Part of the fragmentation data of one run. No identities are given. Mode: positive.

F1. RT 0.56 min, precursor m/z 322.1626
MAJOR (over 20%): 253.1403 271.1521 281.0999 299.1487 317.1575. MODERATE (5 to 20%): 84.9604 86.0970 195.1497 216.9510 218.9837 225.0723 234.9618 239.0880 271.1160 281.1363 289.1655. MINOR (up to 5%): 175.1190 193.1331 253.1044 257.0988 257.8694 299.0967.

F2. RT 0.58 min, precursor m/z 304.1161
MAJOR (over 20%): 271.1142 281.0987 299.1091. MODERATE (5 to 20%): 190.9890 212.9307 218.9839 219.9847 220.9815 234.9611 239.8980 245.1285 253.1036. MINOR (up to 5%): 216.9508 221.9828 239.9182.

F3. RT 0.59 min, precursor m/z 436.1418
MAJOR (over 20%): 218.9839 220.9815 385.1313 413.1248. MODERATE (5 to 20%): 190.9890 200.9734 216.9507 219.9850 234.9610 362.2826.

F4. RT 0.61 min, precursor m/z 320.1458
MAJOR (over 20%): 287.1457 297.1298 315.1406. MODERATE (5 to 20%): 193.1338 251.1244 269.1348 279.0827 279.1187 297.0961. MINOR (up to 5%): 129.1008.

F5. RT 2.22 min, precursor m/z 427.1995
MAJOR (over 20%): 181.0972 234.1601 262.1551.

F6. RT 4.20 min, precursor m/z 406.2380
MAJOR (over 20%): 180.0634 293.1473. MODERATE (5 to 20%): 222.0737 247.1429 286.0615 289.1524 300.0777 307.1631 335.1581. MINOR (up to 5%): 329.1159.

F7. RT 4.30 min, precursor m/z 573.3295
MAJOR (over 20%): 177.0885 207.0991 283.1515. MODERATE (5 to 20%): 86.0971 163.0729 165.0885 195.0991 239.1250 253.1408 301.1621 315.1773 545.2759. MINOR (up to 5%): 269.1354.

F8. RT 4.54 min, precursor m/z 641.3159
MAJOR (over 20%): 329.1476 335.1581. MODERATE (5 to 20%): 182.0791 216.0635 222.0740.

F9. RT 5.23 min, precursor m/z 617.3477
MAJOR (over 20%): 163.0727 165.0887 177.0886 195.0993 207.0992 239.1254 283.1516. MODERATE (5 to 20%): 253.1406 269.1358 301.1624. MINOR (up to 5%): 271.1518 315.1780.

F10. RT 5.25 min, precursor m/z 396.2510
MAJOR (over 20%): 152.1072 180.1022. MODERATE (5 to 20%): 251.1759 279.1706. MINOR (up to 5%): 217.1552 304.1071.

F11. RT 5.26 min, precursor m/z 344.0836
MAJOR (over 20%): 86.0971 90.9483 113.9642 141.9589 143.9744 145.0186 146.0064 149.9406 160.0227 164.0170 178.0328 216.0121 259.0669 277.0774. MODERATE (5 to 20%): 144.0111 158.9980 159.9692 203.0768 234.0229 244.0434 250.0175 275.0612.

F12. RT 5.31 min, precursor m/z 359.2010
MAJOR (over 20%): 177.0885 200.1073. MODERATE (5 to 20%): 207.0992 228.1020 359.1971.

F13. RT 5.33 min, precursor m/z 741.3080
MAJOR (over 20%): 311.1421 355.1319. MODERATE (5 to 20%): 144.0113 215.0839 240.0688 256.0632 257.0719 309.1269 379.1340 412.2870 422.1872 430.2946 431.2995 468.1926 500.1816. MINOR (up to 5%): 242.0839 267.0809 411.1224.

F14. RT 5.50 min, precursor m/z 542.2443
MAJOR (over 20%): 279.0679 402.1490 424.1702 432.1959 442.1807 460.1911. MODERATE (5 to 20%): 366.1268 368.1429 386.1917 388.1273 394.1605 396.1776 410.1545 414.1877 428.1646 438.1490 440.1648 445.1664 450.2066 456.1598 496.2126 519.2287.

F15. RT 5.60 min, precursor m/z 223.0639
MAJOR (over 20%): 139.9241 149.0235 223.0640. MODERATE (5 to 20%): 113.9641 140.9283 140.9610 157.9346 158.9719 181.0973 182.1175 195.1129. MINOR (up to 5%): 84.0814.

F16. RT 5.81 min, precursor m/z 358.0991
MAJOR (over 20%): 86.0971 160.0221 178.0328 230.0281 270.7896 273.0825 293.8055. MODERATE (5 to 20%): 90.9483 101.9643 113.9641 158.0266 200.0373 201.0484 202.0330 217.0929 232.0067 244.0437 248.0383 250.0178 258.0587 288.8001 289.0775.

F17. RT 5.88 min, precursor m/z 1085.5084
MAJOR (over 20%): 516.1870 534.1968 552.2061. MODERATE (5 to 20%): 514.1719 533.1907 551.1999 570.2186.

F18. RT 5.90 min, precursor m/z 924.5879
MAJOR (over 20%): 337.2528 462.2678 480.2784. MODERATE (5 to 20%): 126.0223 208.0640 209.1327 227.1434 319.2425 498.2889. MINOR (up to 5%): 213.1637.

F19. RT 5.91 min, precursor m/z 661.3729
MAJOR (over 20%): 163.0729 177.0885 207.0992 239.1253 283.1516. MODERATE (5 to 20%): 209.1147 237.1095 253.1410 301.1620 315.1777 597.3232. MINOR (up to 5%): 377.2150.

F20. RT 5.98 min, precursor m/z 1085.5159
MAJOR (over 20%): 516.1871 534.1978 552.2067. MODERATE (5 to 20%): 515.1873 533.1888 551.1986 570.2176 753.6822 852.2550. MINOR (up to 5%): 86.0399.

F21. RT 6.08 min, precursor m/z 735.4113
MAJOR (over 20%): 177.0885 207.0992 283.1516. MODERATE (5 to 20%): 223.1306 253.1412 301.1621 329.1934. MINOR (up to 5%): 193.1200 237.1100 475.2281.

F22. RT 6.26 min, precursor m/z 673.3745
MAJOR (over 20%): 177.0885 207.0991 283.1515. MODERATE (5 to 20%): 301.1620. MINOR (up to 5%): 253.1408.

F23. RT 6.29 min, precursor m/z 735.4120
MAJOR (over 20%): 177.0885 207.0991 283.1515. MODERATE (5 to 20%): 253.1408 301.1620 329.1935 359.2041 377.2145.

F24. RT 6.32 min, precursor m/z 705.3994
MAJOR (over 20%): 177.0885 207.0991 283.1514. MODERATE (5 to 20%): 301.1619. MINOR (up to 5%): 253.1412 377.2162.

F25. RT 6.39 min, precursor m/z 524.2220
MAJOR (over 20%): 411.1989 429.2089 447.1679 465.1836 483.1972. MODERATE (5 to 20%): 76.8779 407.1691 409.1824 447.2256 452.2230 501.2040. MINOR (up to 5%): 76.8813.

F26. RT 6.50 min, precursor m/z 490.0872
MAJOR (over 20%): 105.0704 426.1405 449.0609. MODERATE (5 to 20%): 245.0958 299.9994 323.1428 383.0964 387.0602 403.1247 408.1293 421.1339 449.1527. MINOR (up to 5%): 369.0926 444.1505 490.0891.

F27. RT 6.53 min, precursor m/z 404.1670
MAJOR (over 20%): 309.1515 325.1461 327.1617 343.1572. MODERATE (5 to 20%): 105.0702 245.0961 307.1345 323.1429 339.7963 345.1272 345.1661 350.1788 366.1743. MINOR (up to 5%): 295.1485.

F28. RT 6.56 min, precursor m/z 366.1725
MAJOR (over 20%): 325.1461 343.1569. MODERATE (5 to 20%): 80.9484 303.2320 323.1319 343.1145 366.1727. MINOR (up to 5%): 156.0770.

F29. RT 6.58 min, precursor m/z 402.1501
MAJOR (over 20%): 325.1461 343.1569. MODERATE (5 to 20%): 323.1288 366.1726.

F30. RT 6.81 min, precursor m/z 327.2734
MAJOR (over 20%): 77.0061 95.0165 327.2768. MODERATE (5 to 20%): 81.0708 98.9850 118.0320 262.9881. MINOR (up to 5%): 83.0864 95.0864 97.1021 309.2626.

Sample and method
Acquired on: Q Exactive
Preparation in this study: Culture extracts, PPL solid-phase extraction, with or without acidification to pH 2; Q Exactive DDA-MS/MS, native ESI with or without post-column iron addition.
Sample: extract: PPL SPE, not acidified; medium: iron-free medium; run type: medium control; method: native ESI with post-column iron addition
Project: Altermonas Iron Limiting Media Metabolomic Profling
